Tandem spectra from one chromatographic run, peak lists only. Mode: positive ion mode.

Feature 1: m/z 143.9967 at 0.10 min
<5%: 84.9378 / 83.9299 / 119.9506 / 125.9648 / 102.0130 / 78.9971. 5-25%: 102.9701 / 97.0075 / 121.9661 / 102.9481 / 120.9809. 25-60%: 122.0191 / 120.0235. >60%: 84.9597.

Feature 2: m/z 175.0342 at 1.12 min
<5%: 53.9942. 5-25%: 175.0346 / 147.0636. >60%: 146.0600.

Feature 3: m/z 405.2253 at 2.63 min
5-25%: 70.0655 / 387.2129 / 86.0966 / 393.4351 / 118.0407. >60%: 405.2243.

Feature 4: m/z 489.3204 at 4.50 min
5-25%: 296.8412 / 219.1533. 25-60%: 80.9480. >60%: 489.3176.

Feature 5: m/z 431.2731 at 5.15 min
25-60%: 157.9016. >60%: 413.2313 / 413.3079 / 147.1161.

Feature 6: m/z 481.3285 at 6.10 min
<5%: 67.0325 / 273.7751. 5-25%: 174.8719. >60%: 481.3291.

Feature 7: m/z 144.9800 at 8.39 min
<5%: 144.9822 / 120.9648. 5-25%: 62.9294 / 103.9555. >60%: 121.9661.

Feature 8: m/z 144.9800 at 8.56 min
<5%: 144.9820 / 120.9647. 5-25%: 62.9294 / 103.9555. >60%: 121.9661.

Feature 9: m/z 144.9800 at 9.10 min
<5%: 120.9649. 5-25%: 62.9294 / 103.9556 / 144.9821. >60%: 121.9661.

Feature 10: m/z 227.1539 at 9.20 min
>60%: 98.6285 / 148.2171 / 209.4739 / 222.1571 / 167.1140 / 58.3078 / 206.0847 / 70.5846 / 180.6420.

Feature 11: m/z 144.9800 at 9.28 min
<5%: 144.9818 / 120.9649. 5-25%: 62.9294 / 103.9554. >60%: 121.9661.

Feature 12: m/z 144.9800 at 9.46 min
<5%: 120.9649. 5-25%: 62.9294 / 103.9555 / 144.9821. >60%: 121.9661.

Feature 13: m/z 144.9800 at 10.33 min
<5%: 144.9821 / 120.9650. 5-25%: 62.9294 / 103.9554. >60%: 121.9661.

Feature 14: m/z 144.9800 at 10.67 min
<5%: 120.9653. 5-25%: 62.9294 / 103.9556 / 144.9821. >60%: 121.9661.

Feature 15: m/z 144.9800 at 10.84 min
<5%: 144.9819 / 122.9702. 5-25%: 62.9295 / 103.9556. >60%: 121.9660.

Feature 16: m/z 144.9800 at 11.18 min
<5%: 144.9824 / 131.8562. 5-25%: 62.9294 / 103.9555. >60%: 121.9661.

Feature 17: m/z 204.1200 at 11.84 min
<5%: 122.0711 / 130.9772 / 90.9476 / 162.1024 / 187.0983 / 163.0978 / 111.9681 / 186.1029. 5-25%: 112.9666 / 72.9373 / 154.9901. 25-60%: 131.9742. >60%: 113.9636.

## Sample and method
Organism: Rattus
Mass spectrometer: Q Exactive
Preparation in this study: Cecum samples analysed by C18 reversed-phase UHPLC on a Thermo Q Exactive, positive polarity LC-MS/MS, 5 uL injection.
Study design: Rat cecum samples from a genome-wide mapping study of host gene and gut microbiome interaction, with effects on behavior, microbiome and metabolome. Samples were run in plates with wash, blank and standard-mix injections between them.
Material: cecum
Method: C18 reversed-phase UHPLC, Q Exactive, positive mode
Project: SEED - Rat Cecum
MassIVE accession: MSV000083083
